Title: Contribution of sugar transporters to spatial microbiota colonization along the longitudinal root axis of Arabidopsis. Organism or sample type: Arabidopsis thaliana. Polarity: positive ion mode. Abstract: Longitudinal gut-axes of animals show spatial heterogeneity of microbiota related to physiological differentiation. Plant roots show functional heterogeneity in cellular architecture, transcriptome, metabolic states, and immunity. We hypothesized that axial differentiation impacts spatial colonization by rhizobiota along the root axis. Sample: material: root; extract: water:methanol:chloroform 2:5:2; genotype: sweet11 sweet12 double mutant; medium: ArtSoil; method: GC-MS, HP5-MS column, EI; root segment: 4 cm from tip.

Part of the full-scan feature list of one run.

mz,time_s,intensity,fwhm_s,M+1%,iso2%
133.0,1373,3.4e4,3,17,-
206.1,1373,3.1e4,3,-,-
131.0,1373,3.0e4,3,-,-
535.0,1373,2.0e4,3,52,-
193.0,1373,2.0e4,4,23,-
219.1,1373,1.9e4,3,-,-
355.1,1373,1.4e6,3,36,24
429.1,1373,1.0e6,3,43,-
281.0,1373,9.4e5,3,29,18
295.1,1373,5.0e5,3,30,19
503.2,1373,3.7e5,3,51,-
341.0,1373,3.2e5,3,33,22
431.1,1373,3.1e5,3,30,12
369.1,1373,2.9e5,3,38,24
505.2,1373,1.4e5,3,34,14
415.1,1373,1.3e5,3,41,28
401.0,1373,1.3e5,3,38,28
339.0,1373,6.2e4,3,36,-
489.1,1373,3.8e4,3,52,-
280.1,1373,3.8e4,2,-,-
413.1,1373,3.5e4,3,45,-
461.0,1373,3.4e4,3,43,-
353.1,1373,3.1e4,3,-,-
459.0,1373,2.2e4,3,42,-
443.2,1373,1.9e4,3,-,-
487.1,1373,1.7e4,2,52,-
577.2,1373,3.1e4,3,60,-
221.1,1403,2.3e4,2,22,17
191.0,1422,3.9e4,4,24,-
221.1,1422,9.8e5,3,24,13
147.1,1422,5.7e5,3,16,9
207.0,1422,4.5e5,4,21,13
73.1,1422,3.9e5,3,9,-
341.0,1422,2.4e5,3,34,23
327.0,1422,7.3e4,3,30,21
279.1,1422,5.6e4,3,-,-
325.0,1422,4.6e4,3,37,-
205.0,1422,3.9e4,3,-,-
145.1,1422,2.9e4,3,-,-
475.0,1422,2.8e4,3,48,-
133.0,1422,2.7e4,4,18,-
206.1,1422,2.6e4,3,-,-
413.1,1422,2.6e4,3,-,-
131.0,1422,2.5e4,3,-,-
461.0,1422,2.5e4,3,49,-
355.1,1423,1.0e6,3,36,24
429.1,1423,7.7e5,3,43,30
281.0,1423,7.0e5,3,28,18
295.1,1423,3.8e5,3,29,18
369.1,1423,2.2e5,3,37,24
267.0,1423,1.1e5,3,27,19
505.2,1423,1.0e5,3,36,14
415.1,1423,1.0e5,3,42,28
401.0,1423,1.0e5,3,36,24
265.0,1423,5.1e4,3,31,-
339.0,1423,4.3e4,3,-,-
399.0,1423,3.6e4,3,40,-
280.1,1423,3.0e4,3,-,-
489.1,1423,2.9e4,3,47,-
353.1,1423,2.4e4,3,-,-
503.2,1423,2.9e5,3,50,-
577.2,1423,2.7e4,3,52,-
121.1,1435,2.0e4,2,-,-
396.4,1435,5.8e4,2,33,7
357.3,1435,5.8e4,2,29,5
129.1,1435,5.6e4,2,17,23
381.3,1435,2.4e4,2,32,9
145.1,1435,1.9e4,2,-,-
95.1,1435,1.9e4,2,-,-
255.2,1435,1.7e4,2,25,14
119.1,1435,1.7e4,2,-,-
486.5,1435,2.6e4,2,44,14
356.3,1435,1.7e4,3,-,-
221.1,1462,1.8e4,4,24,16
147.1,1481,3.6e5,3,16,9
399.0,1481,2.2e4,4,44,-
133.0,1481,1.9e4,6,-,-
221.1,1481,6.2e5,4,24,13
207.0,1481,3.2e5,5,22,13
73.1,1481,2.5e5,3,9,-
341.0,1481,1.5e5,4,33,22
505.2,1481,6.0e4,3,33,14
401.0,1481,5.6e4,4,38,29
265.0,1481,3.2e4,4,29,-
191.0,1481,2.8e4,5,-,-
339.0,1481,2.7e4,4,-,-
205.0,1481,2.5e4,4,-,-
355.1,1481,6.1e5,4,37,23
281.0,1481,4.3e5,4,29,19
295.1,1481,2.3e5,4,31,18
369.1,1481,1.4e5,3,37,24
267.0,1481,6.8e4,4,27,-
415.1,1481,6.1e4,4,40,27
327.0,1481,4.4e4,4,33,24
279.1,1481,3.4e4,3,-,-
280.1,1481,1.9e4,3,-,-
145.1,1481,1.8e4,3,-,-
475.0,1481,1.8e4,4,48,-
429.1,1481,4.5e5,3,44,30
503.2,1481,1.6e5,3,50,-
